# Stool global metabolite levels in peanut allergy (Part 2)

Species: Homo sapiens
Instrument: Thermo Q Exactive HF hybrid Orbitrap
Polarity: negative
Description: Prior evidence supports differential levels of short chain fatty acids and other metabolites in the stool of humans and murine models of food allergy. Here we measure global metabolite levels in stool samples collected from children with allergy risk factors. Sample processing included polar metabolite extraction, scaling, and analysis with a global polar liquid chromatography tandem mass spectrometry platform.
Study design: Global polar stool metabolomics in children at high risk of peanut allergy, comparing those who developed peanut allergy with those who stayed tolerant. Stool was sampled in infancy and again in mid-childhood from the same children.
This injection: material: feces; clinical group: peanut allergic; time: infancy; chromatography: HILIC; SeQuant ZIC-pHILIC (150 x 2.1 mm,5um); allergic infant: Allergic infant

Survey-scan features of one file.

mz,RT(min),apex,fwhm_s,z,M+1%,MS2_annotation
121.0286,4.57,5.9e5,35,1,8,
190.0538,4.62,7.4e6,46,1,4,
188.0924,4.62,9.1e5,41,1,7,
356.1287,4.62,6.6e5,70,-,-,
101.0784,4.62,6.0e5,10,-,-,
188.0348,4.65,5.9e5,38,-,-,
158.0453,4.68,1.0e6,34,-,-,
149.0271,4.68,4.5e5,35,-,-,
241.0828,4.74,5.8e5,25,-,-,
262.0696,4.74,4.4e5,42,2,24,
233.1042,4.82,3.6e7,28,1,11,
117.0547,4.82,4.0e6,25,1,2,
255.0862,4.82,4.3e5,26,1,11,
224.1039,4.84,8.8e6,24,1,7,
423.2753,4.84,9.9e5,92,-,-,
170.0817,4.84,8.9e5,28,2,18,
227.1394,4.84,6.0e5,79,-,-,
87.0586,4.87,7.0e5,5,-,-,
119.0163,4.90,2.4e6,28,-,-,
229.0806,4.90,1.2e6,46,-,-,
290.0993,4.93,6.0e5,45,-,-,
259.0756,4.93,4.3e5,35,1,14,
125.0346,4.95,1.5e7,18,1,2,
126.0380,4.95,4.7e5,13,1,12,
87.0293,4.98,2.7e6,8,-,-,
87.0580,4.98,7.7e5,6,-,-,
87.0589,5.06,3.8e6,10,-,-,
87.0297,5.06,3.3e6,5,-,-,
213.1241,5.06,7.9e5,37,-,-,
272.1251,5.06,6.6e5,45,1,15,
243.6161,5.06,4.7e5,38,-,-,
227.1647,5.06,3.8e5,28,-,-,
113.0347,5.09,1.8e6,15,-,-,
227.1035,5.18,4.3e7,45,1,8,
253.1305,5.18,1.6e7,28,1,8,C11H17N4O3-
455.2147,5.18,2.2e6,38,1,17,
324.1563,5.18,7.1e5,65,-,-,
192.5819,5.18,5.1e5,48,-,-,
112.9846,5.18,4.8e5,22,-,-,
87.0293,5.20,5.5e6,10,1,5,
227.0412,5.20,4.0e5,38,-,-,
87.0440,5.29,3.6e8,30,1,5,
243.1146,5.29,1.8e6,53,1,6,
192.5820,5.29,4.6e5,15,2,35,
147.0655,5.29,3.8e5,27,-,-,
125.0347,5.31,5.2e5,7,-,-,
300.3522,5.31,4.6e5,15,-,-,
87.0586,5.34,5.5e6,17,1,6,
87.0298,5.34,3.2e6,8,-,-,
87.0291,5.37,5.4e6,10,-,-,
211.0913,5.37,5.9e5,30,-,-,
236.0980,5.37,5.4e5,71,-,-,
87.2371,5.37,5.0e5,10,-,-,
138.0552,5.37,3.9e5,30,-,-,
87.0588,5.40,3.7e6,10,-,-,
392.1197,5.40,5.1e5,41,1,23,
144.0659,5.40,4.9e5,43,-,-,
201.1239,5.40,3.7e5,46,-,-,
210.0881,5.45,1.1e7,25,-,-,
183.4256,5.45,5.2e5,23,-,-,
87.0589,5.47,2.6e6,5,-,-,
188.0559,5.47,1.4e6,38,-,-,
503.1618,5.47,1.1e6,61,1,22,
300.3527,5.54,5.4e5,11,-,-,
122.0238,5.61,3.1e6,18,1,2,
117.0548,5.61,1.5e6,20,1,4,
356.1398,5.61,1.5e6,36,2,29,
328.1513,5.61,1.3e6,40,1,15,C14H22N3O6-
85.0284,5.61,5.9e5,23,-,-,
204.0663,5.64,2.0e6,18,1,7,
388.1513,5.64,7.6e5,88,1,20,
225.1483,5.64,6.8e5,5,-,-,
213.0878,5.67,3.5e6,23,1,6,
486.2457,5.70,1.1e6,72,-,-,
225.0283,5.70,5.5e5,15,-,-,
166.0173,5.72,4.2e6,18,1,3,
277.1192,5.75,9.0e5,33,1,14,
225.1495,5.75,8.1e5,32,1,11,
112.9847,5.75,5.9e5,69,-,-,
239.1034,5.75,4.2e5,33,1,18,
392.1126,5.75,3.9e5,15,1,14,
225.0879,5.78,9.8e7,38,1,11,
375.1406,5.78,4.6e5,33,-,-,
161.0448,5.80,1.9e7,26,1,4,
111.0400,5.80,6.1e5,10,-,-,
110.9974,5.80,5.1e5,8,-,-,
111.0189,5.83,4.8e7,16,1,3,
115.0392,5.86,5.2e5,26,1,4,
110.9981,5.89,5.4e5,8,-,-,
111.0404,5.89,4.9e5,12,-,-,
239.0486,5.92,1.5e6,26,2,21,
265.0565,5.92,1.1e6,29,1,8,
225.0277,5.92,8.0e5,10,1,9,
103.0391,5.92,7.7e5,21,-,-,
288.0837,5.92,5.6e5,34,1,15,
225.1470,5.92,4.0e5,13,-,-,
451.1837,5.94,3.6e6,29,1,17,
165.0412,5.94,1.4e6,17,1,5,
254.0703,5.94,4.4e5,21,-,-,
184.0611,6.05,8.8e5,22,1,8,
181.0977,6.05,7.6e5,34,1,10,
87.0077,6.08,1.2e7,23,1,2,
211.0722,6.13,4.4e6,26,1,6,C9H11N2O4-
875.3397,6.15,2.6e6,49,1,39,
217.1191,6.15,6.2e5,35,-,-,
230.0884,6.15,4.1e5,37,-,-,
73.0170,6.17,6.6e5,7,-,-,
73.0394,6.23,6.6e5,6,-,-,
341.1464,6.25,3.8e5,30,-,-,
110.9748,6.25,3.7e5,13,-,-,
437.1662,6.30,4.6e5,73,1,16,
73.0172,6.33,1.1e6,8,1,4,
259.1185,6.33,4.6e5,41,1,12,
218.1032,6.36,5.4e6,24,1,5,
415.1832,6.36,6.5e5,31,1,21,
270.1094,6.36,4.5e5,28,-,-,
73.0284,6.38,7.9e7,22,1,4,
261.1344,6.38,1.8e6,33,1,9,
110.9571,6.38,4.9e5,15,-,-,
73.0395,6.46,8.8e5,11,-,-,
241.1079,6.46,8.4e5,27,1,10,
174.0402,6.49,2.3e6,28,1,3,
188.0560,6.49,2.3e6,23,1,4,
73.0172,6.52,1.1e6,11,-,-,
552.2311,6.57,3.9e5,40,-,-,
130.0501,6.60,2.0e6,20,1,3,
166.0173,6.60,1.6e6,18,1,2,
362.1470,6.60,4.7e5,31,-,-,
181.0501,6.65,4.2e6,20,1,6,
175.0243,6.71,4.4e5,21,1,6,
187.1083,6.79,1.8e6,29,1,5,
191.0192,6.79,4.9e5,21,-,-,
112.9846,6.79,4.8e5,30,-,-,
326.1359,6.82,2.4e7,37,1,14,
215.1034,6.82,3.5e6,129,1,6,
84.0080,6.84,4.1e5,138,-,-,
111.0190,6.87,2.0e6,22,1,3,
103.0390,6.89,2.0e7,25,-,-,
243.0621,6.89,5.7e5,17,1,10,
225.1238,6.91,5.9e5,39,1,13,
282.1097,6.97,1.1e7,35,1,9,
104.0424,6.97,4.3e5,22,1,13,
303.1020,6.97,3.7e5,35,-,-,
199.0720,6.99,1.3e7,29,1,6,
350.1092,6.99,2.4e6,32,-,-,
425.1678,6.99,8.1e5,23,1,19,
206.0488,6.99,6.5e5,24,-,-,
262.0679,6.99,4.0e5,23,1,8,
164.0709,7.02,2.6e7,19,1,8,
243.1235,7.02,5.3e5,42,1,10,
174.0983,7.05,7.9e5,16,-,-,
160.0608,7.08,2.6e6,26,1,4,
89.0389,7.10,4.1e5,5,-,-,
135.0302,7.13,8.5e6,19,1,2,
188.0923,7.13,7.3e5,32,1,10,
89.0382,7.16,6.2e5,7,-,-,
89.0081,7.24,7.3e5,7,1,2,
89.0381,7.27,5.5e5,6,-,-,
89.0233,7.30,5.4e7,29,1,3,
161.0448,7.30,6.4e6,17,1,3,
205.0350,7.30,3.0e6,14,1,5,
91.0389,7.30,2.0e6,15,1,1,
89.0385,7.34,7.6e5,11,1,4,
106.0414,7.34,4.6e5,20,-,-,
107.0491,7.40,2.6e6,25,-,-,
121.0286,7.40,9.8e5,23,-,-,
89.0388,7.40,7.3e5,7,1,4,
89.0082,7.42,7.5e5,12,-,-,
151.0392,7.44,1.2e7,30,1,6,
91.0389,7.47,6.2e5,7,-,-,
455.1782,7.47,6.0e5,34,1,21,
459.1733,7.57,9.7e5,18,1,19,
301.1403,7.57,7.6e5,15,1,13,
315.1196,7.57,3.7e5,27,1,10,
229.0827,7.59,2.1e7,29,1,9,
518.1927,7.59,2.2e6,32,2,41,
185.0563,7.59,7.3e5,18,-,-,
214.0830,7.59,5.7e5,15,1,7,
170.0565,7.62,4.3e5,15,-,-,
130.0863,7.65,4.4e7,19,1,6,
292.0786,7.65,1.3e6,13,1,8,
498.2205,7.65,8.6e5,15,1,18,
130.0592,7.68,5.3e5,10,1,7,
135.0113,7.70,9.8e5,14,1,3,
130.1129,7.70,5.4e5,16,-,-,
101.0597,7.73,8.8e5,27,-,-,
288.0838,7.78,1.2e6,21,-,-,
377.1564,7.78,4.7e5,14,1,14,
225.1484,7.78,3.7e5,9,-,-,
226.0911,7.81,5.3e6,14,1,2,
201.0877,7.81,7.1e5,80,1,9,
116.0344,7.81,6.5e5,11,-,-,
292.1038,7.81,6.4e5,11,1,13,
128.0602,7.81,5.0e5,6,-,-,
337.1514,7.81,4.8e5,11,1,15,
225.0262,7.81,4.0e5,27,-,-,
119.0340,7.83,2.0e6,14,-,-,
451.1833,7.83,1.3e6,8,1,20,
225.1499,7.83,4.0e5,13,-,-,
225.0279,7.83,3.8e5,10,-,-,
128.0084,7.86,2.2e6,10,1,8,
316.1510,7.86,8.7e5,15,1,15,
353.1464,7.86,6.5e5,11,1,15,
375.1407,7.86,6.0e5,24,1,14,
354.1301,7.86,5.3e5,8,1,25,
128.0343,7.88,2.2e8,10,1,6,
139.0503,7.88,1.3e7,10,1,4,
257.0777,7.88,1.9e6,6,1,6,
265.0941,7.88,8.5e5,10,1,12,
404.1672,7.88,4.4e5,16,-,-,
150.0165,7.88,4.1e5,10,-,-,
199.0719,7.91,6.6e6,11,1,6,
103.0390,7.91,1.7e6,11,-,-,
128.0074,7.91,1.1e6,13,1,16,
155.0090,7.91,5.1e5,10,-,-,
314.0993,7.94,5.3e5,12,-,-,
163.0604,7.97,1.1e7,12,1,3,
128.0611,7.97,4.6e5,18,-,-,
128.0596,7.97,3.8e5,8,-,-,
211.1084,7.99,3.0e6,13,1,6,
289.0864,7.99,9.7e5,15,1,19,C11H17N2O5S-
130.1137,7.99,4.0e5,12,-,-,
130.0601,7.99,3.8e5,21,1,4,
185.0562,8.02,3.9e7,15,1,7,
248.0523,8.02,2.5e6,10,1,5,
130.0592,8.02,4.8e5,16,1,3,
424.1838,8.02,3.8e5,27,1,16,
371.1206,8.05,2.0e6,11,1,11,
137.1037,8.05,9.7e5,14,-,-,
141.0662,8.05,6.7e5,11,1,5,
152.0346,8.05,6.0e5,6,1,7,
147.0292,8.05,4.8e5,13,-,-,
131.0897,8.08,2.5e6,14,-,-,
173.0926,8.08,1.5e6,16,-,-,
187.0719,8.08,6.1e5,14,-,-,
130.1129,8.08,4.9e5,10,-,-,
146.0450,8.18,1.9e7,19,1,3,
206.0488,8.18,4.2e5,13,-,-,
339.0932,8.18,3.7e5,14,1,20,
287.1250,8.21,1.8e6,14,1,8,
174.0403,8.21,1.1e6,45,1,5,
176.0018,8.21,5.7e5,11,-,-,
270.0288,8.21,4.2e5,12,1,9,
265.0566,8.23,3.4e6,14,1,6,
138.0189,8.23,7.9e5,11,-,-,
137.0347,8.26,1.7e7,14,1,4,
159.0767,8.26,6.9e6,15,1,3,
119.0340,8.26,3.8e6,12,1,1,
93.0447,8.26,1.2e6,12,1,3,
154.0569,8.26,5.6e5,13,-,-,
203.0822,8.31,1.0e7,20,1,7,
124.9904,8.31,9.1e6,12,1,1,
189.0399,8.31,2.3e6,12,1,4,
346.0811,8.35,3.8e5,12,1,12,
341.0659,8.38,1.1e6,10,1,8,
214.0832,8.40,3.7e6,16,-,-,
215.0671,8.43,5.2e7,15,1,9,
431.1422,8.43,5.9e6,12,1,10,C16H23N4O10-
184.0723,8.43,6.1e5,16,1,5,
237.0490,8.43,3.7e5,14,1,9,
174.0767,8.46,7.0e5,14,1,5,
173.0562,8.49,1.2e6,15,1,4,
276.1088,8.49,1.2e6,14,1,10,C11H18NO7-
215.1234,8.49,4.2e5,14,1,9,
350.1093,8.51,1.4e6,14,1,10,
436.1573,8.51,1.1e6,14,1,14,
189.0876,8.53,4.7e5,16,-,-,
171.0406,8.53,4.2e5,23,-,-,
121.0498,8.56,8.1e5,13,1,2,
367.1007,8.56,6.0e5,11,1,12,
101.0234,8.56,4.4e5,24,-,-,
75.0077,8.58,2.0e6,13,-,-,
100.0394,8.58,6.7e5,16,-,-,
119.0341,8.61,3.8e5,9,-,-,
185.0927,8.63,6.4e5,24,1,7,
599.2195,8.63,5.6e5,27,1,21,
219.0773,8.63,4.6e5,19,-,-,
151.0254,8.65,2.3e7,17,1,5,
241.0942,8.65,2.0e6,16,1,7,
147.0293,8.65,6.4e5,11,1,4,
188.0672,8.68,4.0e5,17,1,6,
187.0972,8.68,3.8e5,13,-,-,
229.0829,8.73,8.1e6,15,1,7,
223.0722,8.73,1.2e6,14,2,14,
447.1522,8.73,5.9e5,15,1,18,
200.0674,8.75,1.7e6,14,1,4,
273.1093,8.75,5.6e5,12,1,9,
170.0566,8.75,3.7e5,16,1,6,
116.0345,8.83,4.1e5,11,-,-,
242.0782,8.86,1.1e6,27,-,-,
150.0414,8.89,9.5e5,14,1,3,
274.0934,8.91,4.0e5,14,1,9,
272.0889,8.94,4.8e5,18,1,8,
219.0984,8.94,4.4e5,30,-,-,
253.0930,8.96,3.8e6,16,1,6,
389.1680,8.96,9.9e5,15,1,13,
194.0798,8.96,5.0e5,13,-,-,
163.0606,9.01,1.1e6,14,1,4,
260.0887,9.05,3.7e5,14,1,9,
179.0555,9.10,7.9e6,19,1,4,
276.1089,9.10,1.3e6,15,1,8,
116.0932,9.10,4.0e5,7,1,5,
132.0295,9.10,4.0e5,12,-,-,
116.0706,9.15,3.3e7,18,1,5,
122.0846,9.15,5.4e5,12,-,-,
256.0937,9.18,4.2e5,13,1,9,
242.0781,9.20,2.1e6,12,1,5,
119.0339,9.20,1.3e6,13,1,2,
116.0480,9.20,3.7e5,8,-,-,
216.0875,9.23,3.1e6,14,1,5,
105.0183,9.23,2.5e6,14,1,1,
227.0783,9.25,7.2e5,15,1,6,
165.0763,9.25,6.8e5,15,1,5,
88.0393,9.25,5.9e5,12,-,-,
171.0292,9.27,2.5e6,12,1,4,
149.0447,9.27,1.9e6,14,1,3,
292.1036,9.27,4.9e5,13,1,12,
183.0769,9.33,8.6e5,12,1,7,
114.0769,9.33,5.4e5,8,-,-,
199.0607,9.33,4.8e5,14,-,-,
287.0885,9.35,1.3e6,19,1,10,
171.0405,9.38,1.5e6,14,1,3,
177.0399,9.38,1.5e6,18,1,5,
283.0783,9.38,1.4e6,33,1,6,
114.0774,9.38,7.2e5,11,1,6,
114.0775,9.40,7.9e5,6,1,5,
304.1036,9.40,3.9e5,21,-,-,
114.0550,9.43,7.2e7,17,1,6,
429.1990,9.43,4.7e5,17,1,16,
114.0328,9.45,9.0e5,8,1,5,
170.9963,9.49,2.0e6,12,-,-,
190.0716,9.49,1.6e6,11,1,4,
338.1106,9.49,1.2e6,14,1,13,
187.1083,9.49,7.8e5,14,1,6,
114.0767,9.49,7.3e5,9,-,-,
297.0826,9.49,6.8e5,14,1,14,
205.0826,9.51,2.8e6,18,1,4,
274.0933,9.51,9.5e5,12,1,9,
328.1151,9.54,1.1e6,11,1,11,
180.0660,9.56,7.7e6,17,1,7,
114.0333,9.56,4.9e5,10,-,-,
259.0935,9.56,4.5e5,15,1,11,
214.0718,9.56,3.9e5,14,1,8,
190.0933,9.58,6.6e5,15,-,-,
135.0289,9.63,4.6e6,15,1,2,
175.0606,9.65,8.8e6,15,1,4,
202.0717,9.65,2.2e6,13,1,5,
302.0994,9.68,7.5e5,13,1,9,
171.0770,9.68,4.7e5,50,-,-,
201.0513,9.73,4.6e6,14,1,4,
242.0782,9.75,8.7e6,14,1,7,
215.0671,9.75,7.5e6,14,1,6,
323.0377,9.78,1.0e6,12,1,8,
243.0985,9.81,2.5e6,16,1,8,
444.1358,9.86,4.7e5,13,1,14,
223.0457,9.88,1.4e7,16,1,6,
292.1039,9.88,3.1e6,13,1,7,
323.0985,9.91,4.2e6,14,1,9,
165.0398,9.91,2.8e6,13,1,3,
177.0627,9.91,2.2e6,13,1,2,
249.0615,9.94,1.2e6,14,1,6,
228.0623,9.94,1.1e6,13,1,6,
149.0448,9.94,6.8e5,16,1,4,
206.1030,9.96,1.5e6,14,1,6,
144.1023,9.96,4.8e5,14,1,7,
354.1310,10.05,5.1e7,22,1,16,
176.5610,10.05,2.5e7,18,2,16,
164.0380,10.05,2.4e6,13,-,-,
145.0612,10.05,5.1e5,15,1,3,
499.2410,10.05,3.8e5,13,1,17,
173.0926,10.07,2.9e6,13,1,5,
709.2685,10.07,8.0e5,13,1,33,C30H41N6O14-
376.1123,10.07,7.2e5,22,1,15,
462.0925,10.13,8.4e5,17,1,14,
256.0592,10.13,4.4e5,14,1,8,
262.0932,10.15,1.1e6,14,1,7,
197.8075,10.18,1.4e6,8,-,-,
134.8938,10.18,1.1e6,8,-,-,
195.8105,10.18,1.0e6,6,-,-,
179.0555,10.20,3.7e6,14,1,3,
96.9687,10.24,6.4e6,15,-,-,
102.0550,10.24,4.0e6,15,1,2,
98.9657,10.24,2.3e6,14,-,-,
172.0610,10.26,8.7e5,29,1,5,
216.0511,10.28,2.5e7,29,1,9,C8H10NO6-
229.0021,10.28,1.4e6,15,1,6,
202.0717,10.28,1.1e6,12,1,5,
129.0185,10.28,5.7e5,15,1,5,
166.0617,10.34,3.8e5,13,1,8,
138.0189,10.36,5.0e5,18,-,-,
201.0513,10.36,4.3e5,13,1,7,
242.0781,10.38,1.0e6,12,1,7,
134.8938,10.43,1.0e6,5,-,-,
116.9276,10.43,4.2e5,6,-,-,
181.0713,10.46,3.8e5,14,1,7,
308.0990,10.48,4.5e6,15,1,8,
175.0719,10.48,1.1e6,17,1,5,
303.0835,10.55,5.4e5,23,1,14,
93.0335,10.66,3.9e5,62,-,-,
176.0559,10.71,7.3e5,25,1,4,
